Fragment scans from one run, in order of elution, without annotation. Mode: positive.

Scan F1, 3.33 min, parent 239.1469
- dominant: 84.083, 105.031, 127.047, 128.035, 154.090, 155.043, 155.080, 163.075, 170.078, 197.095

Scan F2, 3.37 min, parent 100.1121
- dominant: 55.058, 83.088, 100.115
- minor: 53.043

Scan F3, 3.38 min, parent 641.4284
- dominant: 219.176, 641.426
- intermediate: 361.231, 582.403, 623.472
- minor: 111.092, 542.384

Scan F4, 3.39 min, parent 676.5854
- dominant: 616.177, 676.583
- intermediate: 100.113, 559.468, 616.427
- minor: 83.088, 557.144, 557.185, 577.483, 620.302

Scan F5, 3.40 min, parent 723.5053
- dominant: 723.507
- intermediate: 663.280, 679.371
- minor: 59.065, 100.110, 100.120

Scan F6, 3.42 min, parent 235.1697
- dominant: 179.107, 235.173
- intermediate: 57.073, 193.106, 218.115
- minor: 151.054, 163.069

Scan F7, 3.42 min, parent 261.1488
- dominant: 98.976, 99.981, 140.002, 141.004, 160.037, 191.086
- intermediate: 54.990, 158.996, 159.032, 201.053

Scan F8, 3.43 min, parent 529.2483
- dominant: 529.248
- intermediate: 113.096, 215.147, 305.038, 417.162
- minor: 95.090, 113.105, 147.020, 328.969, 362.967

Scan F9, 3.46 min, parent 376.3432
- dominant: 161.119, 256.959, 315.296, 341.307, 359.320
- intermediate: 133.084, 135.110, 151.098, 183.203, 316.017

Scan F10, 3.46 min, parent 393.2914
- dominant: 149.023, 150.026, 151.025, 167.037, 393.286
- intermediate: 83.084, 100.107, 168.033, 169.045, 208.072

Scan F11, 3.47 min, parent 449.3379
- dominant: 59.064, 449.339
- minor: 153.124, 350.336, 366.185

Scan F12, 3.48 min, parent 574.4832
- dominant: 277.218, 557.453, 574.477
- intermediate: 100.113, 241.200, 279.236, 373.305, 475.376, 539.433, 539.452

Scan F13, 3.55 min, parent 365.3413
- dominant: 109.105, 197.129
- intermediate: 84.080, 123.113, 179.084, 180.046, 199.014, 203.047, 240.138, 282.129

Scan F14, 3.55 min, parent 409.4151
- dominant: 100.113, 149.023, 150.027, 280.166, 392.288
- intermediate: 167.034, 168.041
- minor: 83.085, 266.160, 279.158

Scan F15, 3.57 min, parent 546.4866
- dominant: 100.113, 546.488
- intermediate: 83.086, 429.365, 429.380, 447.383, 512.346, 544.651
- minor: 446.368, 512.373

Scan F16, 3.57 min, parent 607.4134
- dominant: 165.092, 429.375, 607.405
- intermediate: 545.282
- minor: 429.355

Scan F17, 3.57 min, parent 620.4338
- dominant: 525.218, 620.430
- intermediate: 537.265, 555.275, 560.191
- minor: 88.115, 100.115, 177.090, 272.931, 284.965

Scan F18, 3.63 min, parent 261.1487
- dominant: 98.975, 99.977, 140.006, 141.001, 158.995, 159.996, 160.036
- intermediate: 98.982, 159.029, 159.037

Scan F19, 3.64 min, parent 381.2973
- dominant: 172.946, 381.295
- intermediate: 214.982, 363.329
- minor: 128.957, 185.089, 185.098, 216.924, 260.954, 280.130

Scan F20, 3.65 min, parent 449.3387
- dominant: 59.063, 350.345, 449.341
- intermediate: 366.162
- minor: 431.392

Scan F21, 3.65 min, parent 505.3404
- dominant: 59.063, 505.340
- minor: 134.071

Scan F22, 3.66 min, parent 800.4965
- dominant: 800.497
- intermediate: 59.062, 100.114
- minor: 371.192

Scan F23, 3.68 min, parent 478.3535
- dominant: 88.078, 88.113
- minor: 100.115, 149.027, 395.166

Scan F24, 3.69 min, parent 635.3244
- dominant: 579.265, 635.324
- intermediate: 219.178, 467.138, 523.199
- minor: 163.111, 223.052, 271.207, 279.116, 361.096

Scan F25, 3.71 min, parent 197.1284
- dominant: 113.034, 152.927, 155.075, 155.980
- intermediate: 113.061, 114.954, 169.893
- minor: 80.949

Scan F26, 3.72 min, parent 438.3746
- dominant: 100.116, 133.084, 150.031, 239.152, 272.015, 393.277, 393.296, 421.283, 421.354
- intermediate: 169.033

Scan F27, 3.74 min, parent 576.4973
- dominant: 279.230, 559.470, 576.494
- intermediate: 447.353, 523.443, 531.267, 541.462, 559.384
- minor: 100.116, 217.125

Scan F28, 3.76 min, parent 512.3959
- dominant: 421.371, 449.361, 467.366, 477.353, 495.363, 512.403
- intermediate: 177.090, 335.336, 407.348, 495.393

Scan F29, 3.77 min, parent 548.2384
- dominant: 217.125, 291.145, 355.065, 531.205, 548.232
- intermediate: 159.084, 175.057, 191.052, 266.994, 531.267

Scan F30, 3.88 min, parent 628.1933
- dominant: 223.064, 266.999, 281.051, 355.070, 371.102, 445.118, 628.194
- intermediate: 297.084, 341.016, 429.089

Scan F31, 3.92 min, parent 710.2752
- dominant: 100.112, 710.270
- intermediate: 650.132
- minor: 83.087, 537.010, 606.174, 611.293, 625.408, 666.200, 693.120

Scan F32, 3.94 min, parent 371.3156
- dominant: 59.063, 100.111, 129.053, 241.181, 354.349
- intermediate: 101.115, 197.092, 272.155, 284.154, 326.336

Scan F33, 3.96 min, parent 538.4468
- dominant: 100.113, 538.446
- intermediate: 223.063, 281.053
- minor: 83.087, 207.029, 299.070, 386.295, 386.308, 521.122

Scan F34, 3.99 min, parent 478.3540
- dominant: 88.078, 88.113, 478.350
- minor: 70.071, 391.290

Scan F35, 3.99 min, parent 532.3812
- dominant: 473.271, 515.305, 532.382
- intermediate: 449.252
- minor: 88.087, 119.079, 119.088

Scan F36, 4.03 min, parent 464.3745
- dominant: 74.099, 281.049, 355.071, 464.373
- intermediate: 343.024, 355.093
- minor: 149.047

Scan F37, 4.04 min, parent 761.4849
- dominant: 219.174, 761.485
- intermediate: 744.456
- minor: 179.107, 688.394

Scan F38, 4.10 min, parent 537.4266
- dominant: 59.063, 477.318, 537.426
- intermediate: 301.213
- minor: 433.318, 477.200, 496.187

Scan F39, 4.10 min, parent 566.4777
- dominant: 369.352, 479.371, 566.469
- intermediate: 88.112
- minor: 88.077, 147.118, 161.131, 307.226, 419.352, 461.364

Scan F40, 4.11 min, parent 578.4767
- dominant: 479.375, 561.487, 578.482
- intermediate: 100.113, 419.352, 461.366, 525.463, 543.478
- minor: 307.228, 460.307

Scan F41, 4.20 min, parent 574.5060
- dominant: 419.424, 437.434, 465.430, 539.460, 557.462
- intermediate: 100.114, 311.294, 401.417, 521.432, 521.453

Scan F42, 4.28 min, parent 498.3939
- dominant: 100.113, 372.974, 378.275, 399.247, 498.394
- intermediate: 199.074, 299.163, 344.941, 372.955, 399.270

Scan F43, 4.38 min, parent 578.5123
- dominant: 543.473, 561.487, 578.505
- intermediate: 419.357, 479.373, 525.465
- minor: 279.225, 449.357, 461.364, 479.198

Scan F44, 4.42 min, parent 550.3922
- dominant: 165.091, 429.372, 550.396
- intermediate: 137.098, 205.123
- minor: 490.252, 515.443, 533.406, 533.443, 533.466

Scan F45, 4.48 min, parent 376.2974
- dominant: 100.110, 208.151, 256.962, 341.313, 359.277, 374.272

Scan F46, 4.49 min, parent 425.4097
- dominant: 88.078, 88.114
- intermediate: 325.286, 326.187, 326.291, 408.211
- minor: 109.101, 153.066, 172.975, 208.170

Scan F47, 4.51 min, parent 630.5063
- dominant: 100.112, 531.277, 630.508
- intermediate: 133.062, 239.156, 240.176, 263.121, 589.399, 613.386
- minor: 119.090

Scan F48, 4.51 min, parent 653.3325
- dominant: 653.340
- intermediate: 383.206, 391.110, 447.172
- minor: 83.054, 189.033, 241.063, 297.122, 353.168, 433.153

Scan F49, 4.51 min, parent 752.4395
- dominant: 653.338, 752.449
- intermediate: 132.139, 447.176
- minor: 88.113, 391.099, 735.441

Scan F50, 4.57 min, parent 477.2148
- dominant: 279.115, 335.179, 361.098, 417.161
- intermediate: 215.145, 223.052, 271.206, 305.034, 477.221
- minor: 213.165

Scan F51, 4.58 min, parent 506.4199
- dominant: 88.078, 88.113, 377.089, 433.158, 489.221, 506.419
- intermediate: 70.065, 227.197, 321.030
- minor: 116.107

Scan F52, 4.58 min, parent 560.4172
- dominant: 88.114, 473.321
- intermediate: 88.079, 361.192, 417.257

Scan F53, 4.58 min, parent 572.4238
- dominant: 417.166, 473.316, 572.424
- intermediate: 100.113, 335.180, 361.194, 414.276, 417.256
- minor: 305.131, 417.143

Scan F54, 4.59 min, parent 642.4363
- dominant: 625.319
- intermediate: 512.193, 513.196, 569.263, 625.410, 642.437
- minor: 385.294, 505.352, 511.190, 568.251

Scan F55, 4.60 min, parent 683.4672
- dominant: 623.318
- intermediate: 510.190, 511.192, 566.252, 567.256, 622.315
- minor: 454.126, 455.127, 509.185, 621.312

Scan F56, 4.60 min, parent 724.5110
- dominant: 102.129, 184.074, 622.315, 623.315, 683.229
- intermediate: 100.112, 103.132, 567.256, 621.314
- minor: 101.113

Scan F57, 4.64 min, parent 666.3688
- dominant: 621.311, 666.369
- intermediate: 509.185, 565.248
- minor: 335.178, 433.155, 453.123

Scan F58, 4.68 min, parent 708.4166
- dominant: 88.113, 621.310
- intermediate: 88.076, 706.146
- minor: 509.184, 565.247

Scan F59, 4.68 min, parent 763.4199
- dominant: 143.154, 703.297
- intermediate: 143.118
- minor: 84.084, 101.109, 621.302

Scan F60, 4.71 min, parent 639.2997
- dominant: 510.188, 566.251, 622.312
- intermediate: 223.052, 336.181, 453.123, 454.126, 509.185, 565.248, 621.310

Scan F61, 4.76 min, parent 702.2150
- dominant: 341.018, 355.071, 371.100, 429.090, 445.120, 702.215
- intermediate: 184.073, 266.998, 281.051, 667.178

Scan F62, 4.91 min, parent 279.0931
- dominant: 98.976, 149.023, 158.997, 159.034, 201.050, 279.095
- intermediate: 173.054, 205.090, 219.017, 219.059

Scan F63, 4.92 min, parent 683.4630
- dominant: 623.315, 683.464
- intermediate: 59.062, 610.280, 622.313, 623.424
- minor: 510.191, 511.170, 623.467, 666.348

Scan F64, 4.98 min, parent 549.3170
- dominant: 437.192, 489.251, 493.240, 549.310
- intermediate: 119.087, 317.103, 317.114, 381.114, 493.179, 532.259

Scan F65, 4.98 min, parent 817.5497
- dominant: 219.174, 688.395, 744.457, 817.545
- intermediate: 163.112, 179.107, 470.229, 526.290, 632.331, 800.521

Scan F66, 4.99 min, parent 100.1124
- dominant: 55.058, 83.088, 100.114
- minor: 53.042

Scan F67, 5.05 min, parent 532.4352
- dominant: 100.113, 532.437
- intermediate: 83.087
- minor: 55.056, 143.016, 275.163, 433.329, 514.392, 515.412

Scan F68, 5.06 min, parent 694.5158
- dominant: 694.516
- intermediate: 474.468, 492.479, 579.533, 664.979
- minor: 236.238, 280.260, 654.407, 654.429, 665.488

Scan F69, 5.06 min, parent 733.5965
- dominant: 184.073, 675.545
- intermediate: 733.594

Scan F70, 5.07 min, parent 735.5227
- dominant: 184.073, 677.547, 735.521
- intermediate: 185.076, 514.457, 617.179, 638.451, 676.546, 697.524, 705.515

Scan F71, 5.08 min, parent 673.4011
- dominant: 184.072, 497.276, 574.401, 578.067, 673.410
- intermediate: 363.169

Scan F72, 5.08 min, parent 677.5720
- dominant: 184.073, 185.077
- intermediate: 186.078
- minor: 125.000, 659.536

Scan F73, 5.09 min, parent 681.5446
- dominant: 621.310, 622.475, 681.548
- intermediate: 498.486
- minor: 335.180, 453.120, 468.484, 474.464, 509.188, 565.235

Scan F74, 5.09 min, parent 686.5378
- dominant: 184.074, 514.455, 638.455, 675.546, 686.534
- minor: 119.088, 492.485, 626.330, 657.530, 657.552

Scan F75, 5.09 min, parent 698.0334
- dominant: 514.460, 638.452, 639.457
- intermediate: 515.463, 698.026
- minor: 146.980, 492.476

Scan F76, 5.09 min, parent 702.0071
- dominant: 702.001
- intermediate: 184.068, 474.461, 492.474, 669.396, 672.467
- minor: 86.097, 184.082

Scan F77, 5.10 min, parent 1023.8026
- dominant: 638.453, 675.546, 697.531, 1005.675, 1023.801
- intermediate: 184.075, 518.485, 519.500, 681.534, 697.509

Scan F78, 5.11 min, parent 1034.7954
- dominant: 697.525, 1034.792
- intermediate: 638.455
- minor: 413.271, 514.458, 698.514, 698.543

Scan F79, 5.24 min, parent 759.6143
- dominant: 184.073, 701.558

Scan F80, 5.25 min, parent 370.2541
- dominant: 162.946, 361.255, 370.257
- intermediate: 262.251, 353.333
- minor: 100.116, 118.925, 136.939, 181.059, 222.026

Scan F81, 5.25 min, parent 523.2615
- dominant: 159.081, 523.259
- intermediate: 107.049, 159.022, 215.082
- minor: 117.072, 131.053, 131.085, 133.067, 141.070

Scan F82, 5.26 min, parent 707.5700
- dominant: 648.491, 707.565
- intermediate: 524.500
- minor: 184.075, 494.494, 500.484, 518.478, 518.504

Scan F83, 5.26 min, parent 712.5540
- dominant: 184.074, 540.470, 664.470, 701.560
- intermediate: 518.492, 529.494, 621.347, 653.448, 653.480
- minor: 59.065

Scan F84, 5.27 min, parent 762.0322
- dominant: 184.076, 702.562, 703.564, 723.527, 723.551, 762.040
- intermediate: 701.565, 704.517, 724.547, 732.033

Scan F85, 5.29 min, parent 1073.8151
- dominant: 723.545, 1073.816
- intermediate: 664.472, 724.540
- minor: 540.457, 584.274, 721.446

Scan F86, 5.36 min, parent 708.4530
- dominant: 88.113, 621.343
- intermediate: 88.077, 184.073, 259.201, 525.503, 567.445, 593.510, 649.477, 691.363

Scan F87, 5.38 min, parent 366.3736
- dominant: 88.113, 279.097, 282.184
- intermediate: 100.116, 127.088, 201.038, 223.110, 224.130, 267.147, 283.174

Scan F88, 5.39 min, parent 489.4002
- dominant: 59.063, 489.400

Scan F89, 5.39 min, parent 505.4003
- dominant: 59.063, 505.407
- minor: 115.089

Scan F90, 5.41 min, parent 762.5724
- dominant: 184.074, 704.519, 762.570
- minor: 576.515, 689.554

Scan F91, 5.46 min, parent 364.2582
- dominant: 84.083, 118.918, 136.928, 162.945, 222.018, 355.241

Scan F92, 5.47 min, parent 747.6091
- dominant: 184.073, 689.557, 747.602
- minor: 729.586

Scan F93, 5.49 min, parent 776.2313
- dominant: 355.067, 371.100, 445.120, 593.456, 776.225
- intermediate: 281.052, 341.016, 429.088, 717.455, 741.191

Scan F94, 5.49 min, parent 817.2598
- dominant: 730.543, 817.262
- intermediate: 59.063, 219.171, 727.594, 758.574, 759.568, 795.024, 800.509, 804.573

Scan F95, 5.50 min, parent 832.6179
- dominant: 184.075, 647.451, 774.568
- intermediate: 563.360, 606.411, 676.451, 687.479, 731.547
- minor: 750.554, 773.530

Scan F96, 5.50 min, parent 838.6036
- dominant: 780.553, 838.596
- intermediate: 184.073, 753.529

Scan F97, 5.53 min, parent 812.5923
- dominant: 754.538, 812.582
- intermediate: 184.073
- minor: 627.527

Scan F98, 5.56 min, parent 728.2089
- dominant: 184.073
- intermediate: 185.077, 219.172, 723.539
- minor: 124.998, 185.088

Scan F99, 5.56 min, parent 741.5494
- dominant: 682.475, 741.549
- intermediate: 558.486, 730.539
- minor: 184.073, 569.449, 693.430, 739.189

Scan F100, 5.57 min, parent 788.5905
- dominant: 730.538, 788.584
- intermediate: 184.073

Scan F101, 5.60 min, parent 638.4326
- dominant: 509.182, 621.311, 638.429
- intermediate: 88.114, 565.251
- minor: 271.206, 279.111, 335.177, 453.112, 453.135

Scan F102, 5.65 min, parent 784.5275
- dominant: 184.073, 219.174
- intermediate: 185.075, 186.080
- minor: 203.143, 601.513, 625.500, 643.520, 725.463, 782.059

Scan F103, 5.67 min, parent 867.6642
- dominant: 780.556
- intermediate: 184.074, 809.581
- minor: 590.511, 807.539

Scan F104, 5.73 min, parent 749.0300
- dominant: 749.036
- intermediate: 476.312, 502.326, 664.282
- minor: 280.267, 462.788, 500.317, 520.501, 573.471, 719.508

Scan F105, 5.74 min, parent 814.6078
- dominant: 756.552
- intermediate: 184.073, 814.603

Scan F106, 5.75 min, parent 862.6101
- dominant: 264.267, 520.508, 844.611, 862.621
- intermediate: 502.497, 538.519, 802.555, 804.557
- minor: 282.280, 682.560

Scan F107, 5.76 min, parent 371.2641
- dominant: 162.947, 362.257, 371.266
- intermediate: 118.922, 222.020, 264.273
- minor: 147.068, 184.075, 270.143, 353.245

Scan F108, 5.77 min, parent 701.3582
- dominant: 184.074

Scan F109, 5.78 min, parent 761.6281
- dominant: 184.073, 703.574
- intermediate: 761.619

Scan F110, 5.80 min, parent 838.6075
- dominant: 780.553, 838.600
- intermediate: 184.073

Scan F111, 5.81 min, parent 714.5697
- dominant: 184.074, 542.492, 573.487, 666.483, 703.576
- minor: 502.499, 520.515, 704.560

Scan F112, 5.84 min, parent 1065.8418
- dominant: 184.074, 703.571, 725.552, 1065.839
- intermediate: 542.491, 666.467, 780.567, 783.578
- minor: 666.495, 782.590

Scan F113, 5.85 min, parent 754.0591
- dominant: 184.073, 666.485, 703.576, 707.544, 725.561, 754.055
- intermediate: 542.490, 621.481, 706.538, 745.470

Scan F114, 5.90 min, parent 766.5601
- dominant: 561.492, 583.471, 707.463
- intermediate: 146.981, 184.073, 577.522, 625.511, 708.543, 728.522
- minor: 764.099

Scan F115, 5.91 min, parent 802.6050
- dominant: 219.174, 619.469, 744.555
- intermediate: 184.073, 220.177, 743.461, 785.535
- minor: 603.537, 800.002

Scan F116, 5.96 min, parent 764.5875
- dominant: 623.503
- intermediate: 184.073, 337.274, 706.537
- minor: 579.534

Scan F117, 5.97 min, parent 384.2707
- dominant: 162.947, 375.268, 384.276
- intermediate: 118.917, 222.018, 262.251
- minor: 91.057, 264.265

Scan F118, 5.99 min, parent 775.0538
- dominant: 775.055
- intermediate: 184.073, 708.453, 772.571
- minor: 478.323, 502.318, 610.945, 646.959, 683.451, 756.533

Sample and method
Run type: pooled QC
Method: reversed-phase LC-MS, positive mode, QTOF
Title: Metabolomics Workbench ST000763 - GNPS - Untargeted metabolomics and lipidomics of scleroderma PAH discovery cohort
